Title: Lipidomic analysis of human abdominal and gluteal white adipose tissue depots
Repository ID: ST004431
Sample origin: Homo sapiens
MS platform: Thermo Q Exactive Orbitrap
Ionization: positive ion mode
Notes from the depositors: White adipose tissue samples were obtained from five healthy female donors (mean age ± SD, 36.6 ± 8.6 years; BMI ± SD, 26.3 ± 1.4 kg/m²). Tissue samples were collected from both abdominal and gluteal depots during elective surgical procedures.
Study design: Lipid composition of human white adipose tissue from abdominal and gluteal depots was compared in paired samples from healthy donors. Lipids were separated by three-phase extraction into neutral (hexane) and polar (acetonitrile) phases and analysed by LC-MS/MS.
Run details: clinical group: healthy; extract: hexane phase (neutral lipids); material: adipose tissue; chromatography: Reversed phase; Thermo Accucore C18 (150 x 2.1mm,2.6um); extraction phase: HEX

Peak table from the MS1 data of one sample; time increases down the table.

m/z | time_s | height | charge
624.2377 | 1625 | 4.1e5 | -
523.4736 | 1625 | 1.3e5 | -
432.3329 | 1625 | 1.2e5 | -
351.2534 | 1625 | 9.9e4 | -
416.3549 | 1625 | 9.7e4 | -
593.5994 | 1625 | 9.3e4 | -
424.2035 | 1625 | 9.2e4 | -
446.2759 | 1627 | 1.4e6 | -
468.3908 | 1627 | 4.1e5 | -
610.1857 | 1627 | 3.4e5 | -
280.1631 | 1627 | 3.1e5 | -
259.1910 | 1627 | 1.8e5 | -
312.3267 | 1627 | 1.6e5 | -
626.2371 | 1627 | 1.6e5 | -
648.4639 | 1627 | 1.2e5 | -
459.3032 | 1627 | 1.2e5 | -
792.6730 | 1627 | 1.1e5 | -
566.5718 | 1627 | 9.6e4 | -
701.2560 | 1627 | 7.9e4 | -
475.3108 | 1630 | 1.0e5 | -
337.2165 | 1633 | 9.0e4 | -
341.0943 | 1633 | 7.8e4 | -
839.8362 | 1635 | 1.6e5 | -
340.2937 | 1635 | 1.1e5 | -
544.4243 | 1635 | 8.7e4 | -
264.8532 | 1635 | 8.0e4 | -
371.3164 | 1638 | 1.1e6 | -
419.3165 | 1638 | 8.0e5 | -
992.9597 | 1638 | 1.7e5 | -
252.0507 | 1638 | 1.3e5 | -
417.8184 | 1638 | 7.7e4 | -
418.2445 | 1641 | 1.4e6 | -
273.1855 | 1641 | 2.9e5 | -
1073.0234 | 1641 | 2.4e5 | -
315.2537 | 1641 | 1.5e5 | -
281.8433 | 1641 | 9.5e4 | -
919.8149 | 1641 | 8.0e4 | -
929.8372 | 1643 | 1.0e5 | -
263.0821 | 1646 | 1.2e5 | -
593.5993 | 1646 | 8.5e4 | -
285.2987 | 1649 | 1.0e5 | -
328.0821 | 1651 | 3.3e5 | -
1047.0075 | 1651 | 1.9e5 | -
655.3368 | 1651 | 1.1e5 | -
475.4158 | 1651 | 8.5e4 | -
479.2630 | 1651 | 7.4e4 | -
371.3273 | 1654 | 8.8e4 | -
289.1789 | 1654 | 8.2e4 | -
566.5713 | 1654 | 7.9e4 | -
767.6607 | 1654 | 7.8e4 | -
275.2587 | 1657 | 1.9e5 | -
363.2535 | 1657 | 1.7e5 | -
862.7507 | 1657 | 1.2e5 | -
392.7962 | 1657 | 9.8e4 | -
889.8077 | 1657 | 9.5e4 | -
652.5530 | 1657 | 8.9e4 | -
357.3007 | 1657 | 8.7e4 | -
846.4863 | 1657 | 8.5e4 | -
932.7931 | 1657 | 7.3e4 | -
469.3940 | 1659 | 1.2e5 | -
371.1019 | 1659 | 8.0e4 | -
372.3204 | 1662 | 2.7e5 | -
420.3199 | 1662 | 2.4e5 | -
370.1292 | 1662 | 2.2e5 | -
257.1000 | 1662 | 1.1e5 | -
712.6094 | 1662 | 9.3e4 | -
331.0028 | 1665 | 5.3e5 | -
314.1474 | 1665 | 3.3e5 | -
411.1730 | 1665 | 1.8e5 | -
269.2481 | 1665 | 1.5e5 | -
672.7784 | 1665 | 8.2e4 | -
522.3861 | 1665 | 7.5e4 | -
291.1957 | 1667 | 1.8e5 | -
388.3431 | 1667 | 1.6e5 | -
835.7618 | 1667 | 8.3e4 | -
376.2702 | 1670 | 1.7e5 | -
319.2849 | 1670 | 1.2e5 | -
638.3105 | 1670 | 8.4e4 | -
698.5940 | 1670 | 8.4e4 | -
453.3989 | 1675 | 9.5e4 | -
452.2348 | 1675 | 7.6e4 | -
252.9977 | 1678 | 2.5e5 | -
255.1961 | 1678 | 1.1e5 | -
328.3581 | 1678 | 1.1e5 | -
332.8405 | 1678 | 1.0e5 | -
702.5379 | 1678 | 1.0e5 | -
696.5790 | 1678 | 9.6e4 | -
358.2013 | 1678 | 7.9e4 | -
845.7438 | 1678 | 7.7e4 | -
251.1859 | 1681 | 1.0e6 | -
342.2280 | 1686 | 8.6e4 | -
369.1258 | 1689 | 9.3e5 | -
427.8475 | 1689 | 1.6e5 | -
359.8596 | 1689 | 1.2e5 | -
257.1369 | 1689 | 7.9e4 | -
536.1669 | 1691 | 1.8e5 | -
270.2797 | 1691 | 1.7e5 | -
274.8819 | 1691 | 1.4e5 | -
557.4460 | 1691 | 8.8e4 | -
264.8531 | 1691 | 8.7e4 | -
